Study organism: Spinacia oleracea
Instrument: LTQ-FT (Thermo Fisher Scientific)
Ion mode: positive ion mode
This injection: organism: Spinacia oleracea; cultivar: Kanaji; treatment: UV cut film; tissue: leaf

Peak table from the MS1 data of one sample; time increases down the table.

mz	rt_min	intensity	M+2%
1048.723	19.40	8.7e3	-
670.367	19.40	7.0e3	-
1007.048	19.43	7.1e3	-
614.251	19.46	1.5e4	-
502.571	19.46	1.0e4	-
695.289	19.46	9.1e3	-
1120.733	19.46	9.1e3	-
1139.656	19.50	1.1e4	-
714.252	19.50	9.9e3	-
788.300	19.50	8.2e3	-
732.572	19.53	1.5e4	-
665.976	19.53	6.6e3	-
486.219	19.56	2.3e4	-
611.288	19.56	1.6e4	-
732.672	19.56	9.9e3	-
813.858	19.56	8.9e3	-
249.206	19.56	6.8e3	-
1119.730	19.59	2.5e4	-
791.801	19.59	2.1e4	-
792.001	19.59	1.7e4	-
732.471	19.59	1.4e4	-
659.668	19.59	1.3e4	-
814.081	19.59	8.1e3	-
552.856	19.62	1.8e4	-
502.595	19.62	1.3e4	-
706.970	19.65	1.2e4	-
707.071	19.65	1.1e4	-
789.746	19.69	2.4e4	-
1445.540	19.69	2.4e4	-
552.837	19.69	2.3e4	-
394.879	19.69	2.2e4	-
988.046	19.69	2.1e4	-
614.231	19.69	1.8e4	-
691.007	19.69	1.8e4	-
657.168	19.69	1.7e4	-
883.838	19.69	1.7e4	-
552.811	19.69	1.6e4	-
425.265	19.69	1.6e4	-
368.563	19.69	1.6e4	-
707.271	19.69	1.6e4	-
502.584	19.69	1.4e4	-
327.722	19.69	1.1e4	-
223.501	19.69	1.1e4	-
425.237	19.69	1.1e4	-
425.247	19.69	9.1e3	-
502.577	19.72	2.5e4	-
608.860	19.72	2.3e4	-
368.558	19.72	1.9e4	-
608.951	19.72	1.7e4	-
744.051	19.72	1.7e4	-
669.845	19.72	1.7e4	-
345.525	19.72	1.4e4	-
927.370	19.72	1.2e4	-
989.380	19.72	1.0e4	-
609.042	19.72	1.0e4	-
325.200	19.72	9.4e3	-
381.036	19.72	8.6e3	-
785.411	19.72	6.6e3	-
1264.446	19.75	1.8e4	-
269.802	19.75	1.7e4	-
269.804	19.75	1.6e4	-
785.518	19.75	1.5e4	-
707.370	19.75	1.5e4	-
425.268	19.75	1.4e4	-
883.587	19.75	1.3e4	-
837.306	19.75	1.3e4	-
345.530	19.75	1.2e4	-
785.632	19.75	1.1e4	-
670.044	19.75	1.1e4	-
837.053	19.75	1.1e4	-
179.868	19.75	1.1e4	-
154.173	19.75	1.0e4	-
669.644	19.75	1.0e4	-
1105.685	19.78	2.5e4	-
764.263	19.78	2.2e4	-
460.717	19.78	2.2e4	-
1000.956	19.78	2.1e4	-
500.852	19.78	1.8e4	-
359.734	19.78	1.8e4	-
1001.287	19.78	1.8e4	-
539.601	19.78	1.7e4	-
539.595	19.78	1.7e4	-
269.799	19.78	1.7e4	-
215.843	19.78	1.6e4	-
394.896	19.78	1.6e4	-
460.712	19.78	1.4e4	-
743.826	19.78	1.4e4	-
359.739	19.78	1.4e4	-
215.842	19.78	1.4e4	-
425.274	19.78	1.3e4	-
179.869	19.78	1.1e4	-
345.540	19.78	1.1e4	-
502.609	19.78	1.1e4	-
179.869	19.78	1.0e4	-
1018.682	19.78	9.9e3	-
345.535	19.78	8.5e3	-
818.915	19.78	7.8e3	-
327.717	19.78	6.6e3	-
552.847	19.81	2.6e4	-
789.770	19.81	2.5e4	-
394.891	19.81	2.0e4	-
1382.055	19.81	2.0e4	-
921.388	19.81	1.9e4	-
744.272	19.81	1.8e4	-
1105.652	19.81	1.8e4	-
460.706	19.81	1.4e4	-
308.001	19.81	1.2e4	-
368.566	19.81	1.1e4	-
378.030	19.81	7.8e3	-
1059.707	19.84	2.0e4	-
683.277	19.84	1.8e4	-
688.512	19.84	1.2e4	-
812.421	19.84	9.0e3	-
827.713	19.84	8.0e3	-
266.233	19.84	7.3e3	-
995.271	19.87	2.2e4	-
394.901	19.87	1.5e4	-
688.942	19.87	1.3e4	-
602.950	19.87	1.2e4	-
827.427	19.87	9.0e3	-
803.261	19.87	8.3e3	-
514.746	19.87	7.3e3	-
688.798	19.90	1.3e4	-
688.653	19.90	1.2e4	-
956.490	19.90	7.5e3	-
971.499	19.90	7.1e3	-
494.218	19.93	1.7e4	-
691.020	19.93	1.7e4	-
789.732	19.93	1.3e4	-
602.825	19.93	1.2e4	-
374.145	19.93	1.1e4	-
460.688	19.93	9.9e3	-
648.168	19.93	9.3e3	-
647.496	19.93	6.7e3	-
776.900	19.96	2.6e4	-
647.835	19.96	2.5e4	-
863.221	19.96	2.5e4	-
598.002	19.96	2.0e4	-
706.273	19.96	1.9e4	-
648.002	19.96	1.5e4	-
707.002	19.96	1.5e4	-
1009.283	19.96	1.2e4	-
309.998	19.96	1.1e4	-
541.281	19.96	1.1e4	-
597.925	19.96	1.1e4	-
971.374	19.96	9.5e3	-
863.002	19.96	8.7e3	-
707.092	19.96	7.4e3	-
777.300	20.00	2.6e4	-
776.799	20.00	1.6e4	-
777.602	20.00	1.3e4	-
648.085	20.00	1.3e4	-
971.125	20.00	1.2e4	-
777.502	20.00	1.2e4	-
597.848	20.00	1.2e4	-
863.667	20.00	1.2e4	-
368.560	20.00	9.4e3	-
598.077	20.00	7.8e3	-
706.181	20.00	7.0e3	-
350.117	20.03	2.0e4	-
863.108	20.03	1.5e4	-
598.155	20.03	1.4e4	-
971.247	20.03	1.1e4	-
249.206	20.03	7.4e3	-
1382.035	20.06	1.1e4	-
381.036	20.06	8.1e3	-
641.220	20.09	1.6e4	-
614.237	20.09	1.6e4	-
552.815	20.09	1.3e4	-
492.202	20.09	7.5e3	-
236.184	20.13	1.8e4	-
308.001	20.13	8.6e3	-
1091.532	20.13	8.6e3	-
563.222	20.16	2.4e4	-
727.303	20.16	1.2e4	-
1171.509	20.16	1.1e4	-
411.129	20.16	8.5e3	-
691.032	20.19	1.9e4	-
394.880	20.19	1.3e4	-
614.249	20.22	1.8e4	-
575.235	20.22	1.6e4	-
828.857	20.22	1.4e4	-
536.271	20.22	1.2e4	-
551.854	20.22	1.1e4	-
650.067	20.22	1.0e4	-
593.246	20.22	9.4e3	-
795.413	20.22	8.9e3	-
982.367	20.22	8.2e3	-
818.414	20.22	7.3e3	-
649.885	20.25	2.5e4	-
614.216	20.25	2.4e4	-
690.992	20.25	2.2e4	-
519.245	20.25	1.9e4	-
1019.815	20.25	1.8e4	-
716.073	20.25	1.7e4	-
595.729	20.25	1.6e4	-
394.858	20.25	1.6e4	-
539.599	20.25	8.2e3	-
549.595	20.25	7.5e3	-
549.747	20.25	6.9e3	-
179.869	20.25	6.6e3	-
895.634	20.28	2.5e4	-
893.217	20.28	2.0e4	-
895.382	20.28	1.8e4	-
552.813	20.28	1.8e4	-
1020.531	20.28	1.6e4	-
713.971	20.28	1.5e4	-
957.618	20.28	1.4e4	-
894.712	20.28	1.4e4	-
651.066	20.28	1.3e4	-
549.827	20.28	1.2e4	-
1019.671	20.28	1.0e4	-
957.998	20.28	8.7e3	-
595.311	20.31	2.2e4	-
595.226	20.31	2.0e4	-
1020.385	20.31	2.0e4	-
538.287	20.31	1.6e4	-
755.299	20.31	1.4e4	-
714.873	20.31	1.4e4	-
795.635	20.31	1.3e4	-
521.260	20.31	1.3e4	-
308.001	20.31	1.1e4	-
921.371	20.31	1.1e4	-
469.355	20.31	1.0e4	-
893.166	20.31	9.7e3	-
1171.339	20.34	2.5e4	-
1123.683	20.34	1.6e4	-
794.193	20.34	1.5e4	-
425.257	20.34	1.1e4	-
371.207	20.34	1.0e4	-
892.213	20.34	8.9e3	-
389.218	20.34	8.2e3	-
614.265	20.38	2.4e4	-
552.843	20.38	1.9e4	-
649.886	20.38	1.9e4	-
714.974	20.38	1.3e4	-
793.190	20.38	1.3e4	-
649.975	20.38	1.0e4	-
873.866	20.41	2.3e4	-
1141.328	20.41	2.2e4	-
614.246	20.41	2.2e4	-
789.742	20.41	1.6e4	-
502.569	20.41	1.4e4	-
1105.612	20.41	1.4e4	-
460.688	20.41	1.3e4	-
425.252	20.41	1.3e4	-
541.283	20.41	1.0e4	-
266.233	20.41	8.5e3	-
1140.660	20.41	7.7e3	-
345.518	20.41	7.0e3	-
714.320	20.41	6.9e3	-
552.820	20.44	2.2e4	-
863.120	20.44	2.2e4	-
963.695	20.44	1.6e4	-
679.282	20.44	1.3e4	-
614.225	20.51	2.1e4	-
789.711	20.51	1.7e4	-
502.550	20.51	1.2e4	-
345.505	20.51	7.7e3	-
552.802	20.54	1.8e4	-
394.861	20.54	1.4e4	-
1381.951	20.54	1.4e4	-
921.321	20.54	1.3e4	-
825.207	20.54	1.3e4	-
1105.579	20.54	1.3e4	-
536.272	20.54	1.2e4	-
460.671	20.54	1.1e4	-
519.245	20.54	1.0e4	-
309.998	20.54	9.4e3	-
368.538	20.54	9.3e3	-
714.373	20.54	6.8e3	-
347.077	20.57	2.0e4	-
820.254	20.57	1.9e4	-
394.872	20.57	1.7e4	-
1382.002	20.57	1.7e4	-
841.184	20.57	1.7e4	-
502.560	20.57	1.7e4	-
921.351	20.57	1.5e4	-
460.685	20.57	1.5e4	-
425.246	20.57	1.5e4	-
1411.505	20.57	1.2e4	-
1211.531	20.57	1.2e4	-
368.544	20.57	8.8e3	-
267.746	20.61	2.5e4	-
460.677	20.61	1.0e4	-
651.252	20.61	9.8e3	-
1206.841	20.61	9.4e3	-
754.258	20.64	2.5e4	-
857.274	20.64	2.5e4	-
614.258	20.64	1.3e4	-
681.262	20.64	6.7e3	-
537.209	20.67	2.5e4	-
350.118	20.67	2.0e4	-
614.245	20.67	1.8e4	-
789.756	20.67	1.1e4	-
394.878	20.67	1.1e4	-
642.241	20.71	2.2e4	-
614.233	20.74	1.7e4	-
982.372	20.74	1.2e4	-
308.001	20.77	8.3e3	-
685.163	20.77	6.8e3	-
611.289	20.81	1.6e4	-
1047.405	20.81	1.2e4	-
924.231	20.81	1.1e4	-
1047.132	20.81	8.8e3	-
982.131	20.81	8.7e3	-
1105.401	20.81	8.5e3	-
614.201	20.81	7.4e3	-
690.974	20.81	6.8e3	-
924.530	20.84	1.5e4	-
1047.199	20.84	1.2e4	-
982.000	20.84	1.1e4	-
591.208	20.84	9.7e3	-
1047.335	20.84	9.7e3	-
982.193	20.84	9.4e3	-
924.416	20.84	7.9e3	-
1208.381	20.84	7.5e3	-
249.206	20.84	7.4e3	-
591.172	20.87	2.5e4	-
656.220	20.87	1.8e4	-
1122.213	20.87	1.6e4	-
1122.143	20.87	1.4e4	-
789.717	20.87	1.4e4	-
1122.075	20.87	1.3e4	-
1047.458	20.87	1.3e4	-
982.065	20.87	1.2e4	-
519.245	20.87	1.0e4	-
266.233	20.87	9.1e3	-
981.879	20.87	9.0e3	-
670.293	20.91	2.5e4	-
614.212	20.91	1.9e4	-
445.135	20.91	1.7e4	-
789.696	20.91	1.5e4	-
502.539	20.91	1.3e4	-
368.531	20.91	9.3e3	-
1208.154	20.91	6.6e3	-
786.284	20.94	2.1e4	-
690.987	20.94	2.0e4	-
552.794	20.94	1.7e4	-
460.663	20.94	1.2e4	-
1381.928	20.94	1.2e4	-
541.282	20.94	8.8e3	-
950.330	20.94	7.9e3	-
589.193	20.94	7.2e3	-
855.332	20.94	6.6e3	-
981.941	21.01	7.2e3	-
484.186	21.04	1.8e4	-
308.001	21.04	9.1e3	-
656.220	21.08	1.7e4	-
425.233	21.08	1.1e4	-
460.668	21.08	1.0e4	-
368.533	21.08	8.6e3	-
309.998	21.11	8.3e3	-
249.206	21.11	8.1e3	-
394.863	21.11	7.1e3	-
691.006	21.17	1.9e4	-
552.808	21.17	1.7e4	-
1105.598	21.17	1.2e4	-
1150.543	21.17	1.1e4	-
340.630	21.17	9.9e3	-
703.244	21.17	9.0e3	-
593.245	21.17	8.4e3	-
266.233	21.17	8.2e3	-
1289.533	21.17	7.1e3	-
412.218	21.17	7.0e3	-
973.928	21.21	1.9e4	-
394.871	21.21	1.4e4	-
789.730	21.21	1.3e4	-
921.345	21.21	1.1e4	-
633.240	21.24	1.4e4	-
551.353	21.24	1.2e4	-
614.251	21.24	1.1e4	-
1165.530	21.24	1.1e4	-
394.880	21.24	9.1e3	-
460.690	21.24	7.9e3	-
493.192	21.28	2.2e4	-
236.184	21.31	1.9e4	-
483.208	21.31	1.3e4	-
942.416	21.34	1.0e4	-
1003.405	21.37	1.9e4	-
425.249	21.37	7.8e3	-
552.819	21.40	1.3e4	-
1139.657	21.40	1.2e4	-
1105.609	21.40	9.0e3	-
551.854	21.40	7.4e3	-
683.277	21.40	6.9e3	-
857.347	21.44	9.3e3	-
711.360	21.44	8.3e3	-
765.226	21.47	2.2e4	-
655.200	21.47	2.0e4	-
541.282	21.47	1.1e4	-
690.995	21.50	1.8e4	-
599.198	21.50	1.3e4	-
789.705	21.50	1.3e4	-
394.860	21.50	8.5e3	-
368.539	21.50	7.4e3	-
614.231	21.54	1.6e4	-
502.554	21.54	1.1e4	-
309.998	21.54	1.0e4	-
1059.494	21.57	1.2e4	-
